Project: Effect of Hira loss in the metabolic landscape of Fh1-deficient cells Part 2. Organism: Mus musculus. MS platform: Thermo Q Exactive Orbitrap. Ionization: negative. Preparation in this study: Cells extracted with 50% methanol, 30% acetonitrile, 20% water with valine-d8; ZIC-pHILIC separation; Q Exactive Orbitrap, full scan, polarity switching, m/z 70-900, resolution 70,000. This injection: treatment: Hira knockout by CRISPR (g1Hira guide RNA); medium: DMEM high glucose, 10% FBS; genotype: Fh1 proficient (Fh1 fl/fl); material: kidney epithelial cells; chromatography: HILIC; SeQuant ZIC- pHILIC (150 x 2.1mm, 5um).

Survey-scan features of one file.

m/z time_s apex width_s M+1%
279.049 491 1.9e5 20 -
172.830 491 1.7e5 9 -
361.975 491 1.7e5 10 -
515.104 491 1.4e5 11 -
144.030 491 1.4e5 11 -
137.024 491 1.4e5 108 -
517.101 491 1.2e5 10 -
421.931 491 1.2e5 9 -
181.062 491 1.2e5 6 -
241.218 491 1.2e5 40 -
243.062 491 9.1e4 9 -
365.969 491 7.8e4 11 -
149.024 491 7.7e4 24 -
308.010 491 7.1e4 10 -
73.030 493 8.5e5 6 -
440.165 493 5.4e5 9 -
88.004 493 2.9e5 83 -
134.865 493 2.8e5 16 -
178.051 493 2.7e5 63 -
363.972 493 1.9e5 10 -
219.034 493 1.7e5 13 -
164.072 493 1.6e5 69 -
442.162 493 1.5e5 9 38
152.872 493 1.4e5 8 -
132.900 493 1.2e5 18 -
154.869 493 1.0e5 8 -
170.028 493 9.1e4 57 -
150.890 493 8.9e4 13 -
150.888 493 8.2e4 21 -
366.016 493 8.2e4 13 -
261.055 493 6.8e4 6 -
132.868 494 4.6e5 14 -
306.013 494 3.8e5 11 -
101.024 494 3.5e5 10 -
154.037 494 2.2e5 11 -
284.268 494 1.5e5 43 -
217.080 494 1.5e5 10 -
223.028 494 1.3e5 54 -
136.863 494 1.2e5 14 -
154.928 494 1.1e5 11 -
217.018 494 1.1e5 10 -
575.060 494 9.2e4 8 -
573.063 494 9.0e4 9 -
191.056 494 8.5e4 8 -
152.884 494 8.4e4 9 -
191.020 494 8.1e4 9 -
668.233 494 7.2e4 8 -
370.141 495 9.2e5 18 -
136.892 495 7.2e5 16 -
115.040 495 6.1e5 209 -
262.996 495 5.5e5 26 -
135.895 495 2.8e5 15 -
140.072 495 2.6e5 9 -
171.832 495 2.1e5 13 -
219.164 495 9.2e4 11 -
459.142 495 8.9e4 11 -
159.103 495 8.1e4 59 -
260.998 496 5.6e5 26 -
169.834 496 4.0e5 13 -
200.174 496 9.0e4 64 -
131.071 496 8.4e4 48 -
102.056 498 5.5e5 24 -
248.973 498 2.4e5 129 -
205.072 498 2.1e5 11 -
181.063 498 1.3e5 21 -
181.065 498 9.2e4 16 -
167.837 499 3.6e5 13 -
241.027 499 1.3e5 11 -
137.892 499 8.7e4 15 -
99.020 499 8.4e4 40 -
269.213 499 7.1e4 26 -
73.030 500 9.5e5 31 -
98.025 500 7.6e5 15 -
239.030 500 3.0e5 10 -
325.095 500 2.1e5 14 -
96.960 500 1.5e5 9 -
224.013 500 1.2e5 28 -
199.134 500 9.6e4 68 -
261.012 500 8.6e4 10 -
183.139 500 8.3e4 48 -
153.072 500 8.3e4 50 -
211.001 501 5.8e5 11 -
129.056 501 4.9e5 92 -
317.109 501 1.6e5 19 -
450.119 501 1.3e5 9 -
392.160 503 5.2e5 15 -
203.054 503 4.8e5 16 -
163.062 503 2.8e5 90 -
393.081 503 1.1e5 11 -
385.133 503 9.5e4 9 -
603.248 504 6.9e4 14 -
219.187 505 1.1e5 48 -
243.046 505 9.7e4 18 -
363.151 505 7.4e4 11 -
85.030 506 5.5e5 25 -
244.067 506 3.7e5 19 -
392.098 506 8.4e4 16 -
370.116 506 8.2e4 19 -
393.164 506 7.7e4 18 -
419.204 508 4.6e5 33 21
346.118 508 3.4e5 11 -
164.039 508 2.5e5 13 -
335.050 508 1.3e5 9 -
108.022 508 7.2e4 53 -
98.025 509 7.3e5 9 -
84.009 509 4.8e5 20 -
355.173 509 3.9e5 11 16
219.164 509 9.5e4 29 -
343.136 509 8.2e4 14 -
247.040 510 2.2e5 31 -
399.132 510 1.1e5 20 -
168.050 513 3.6e5 84 -
383.168 513 7.2e4 6 -
98.025 514 7.5e5 10 -
161.057 514 2.1e5 16 -
381.204 514 9.2e4 46 -
101.064 514 7.5e4 26 -
351.178 515 6.9e5 21 16
310.115 515 1.9e5 24 -
115.051 515 1.2e5 16 -
290.991 515 7.1e4 19 -
202.072 517 2.4e5 15 -
250.037 517 1.7e5 26 -
272.063 517 1.1e5 16 -
300.130 517 1.1e5 21 -
209.067 518 1.5e5 21 -
379.173 518 1.2e5 16 -
172.958 518 9.9e4 19 -
272.019 518 8.4e4 19 -
96.009 519 3.5e5 43 -
286.014 519 7.5e4 16 -
167.054 519 7.0e4 19 -
206.047 520 3.0e5 25 -
421.169 520 7.1e4 31 -
87.009 522 4.8e5 18 -
377.143 522 2.7e5 29 -
215.047 522 7.2e4 44 -
267.096 523 1.0e5 11 -
146.013 523 6.9e4 58 -
102.064 524 5.5e5 66 -
85.030 524 5.5e5 19 -
355.098 524 1.4e5 20 -
456.203 525 9.3e4 11 -
478.185 525 7.7e4 11 -
101.057 525 7.0e4 34 -
784.152 527 2.2e5 14 39
237.092 527 7.2e4 30 -
71.014 528 2.1e5 8 -
202.084 528 1.3e5 19 -
267.025 529 1.1e5 13 -
100.004 529 1.0e5 59 -
456.131 530 1.7e5 10 -
219.165 530 1.0e5 45 -
128.072 530 6.9e4 28 -
73.030 532 8.5e5 8 -
188.056 532 1.3e5 16 -
425.107 532 8.0e4 14 -
368.125 534 1.3e5 23 -
111.045 534 7.8e4 62 -
245.053 534 6.9e4 9 -
119.035 535 8.9e5 8 -
148.040 535 8.2e5 53 -
85.030 535 6.1e5 8 -
232.094 535 2.8e5 31 -
194.906 535 1.1e5 34 -
302.073 535 8.7e4 25 -
167.054 535 6.9e4 24 -
369.121 537 5.7e5 23 14
95.976 537 2.9e5 10 -
418.157 537 1.2e5 10 -
215.020 537 1.0e5 16 -
160.062 537 9.5e4 11 -
104.035 537 7.5e4 16 -
127.051 537 7.4e4 38 -
87.009 538 7.2e5 10 -
118.051 538 5.7e5 9 -
143.035 538 5.6e5 10 -
102.056 538 4.7e5 51 -
275.054 538 4.1e5 25 -
592.190 538 9.8e4 16 -
260.058 538 7.6e4 16 -
116.929 539 4.3e5 83 -
427.127 539 1.7e5 17 -
261.060 539 7.4e4 12 -
186.088 540 4.9e5 14 9
473.240 540 2.0e5 21 30
141.017 540 1.6e5 20 -
132.067 540 1.2e5 14 -
623.214 540 1.0e5 17 -
210.081 540 9.3e4 21 -
99.082 540 7.6e4 10 -
239.077 542 1.9e5 24 -
601.233 542 1.8e5 20 -
217.038 542 1.7e5 16 -
277.051 542 1.6e5 20 -
330.123 542 1.4e5 19 -
173.082 542 1.1e5 68 -
336.131 542 1.0e5 20 -
299.099 542 9.9e4 19 -
312.130 542 9.5e4 11 -
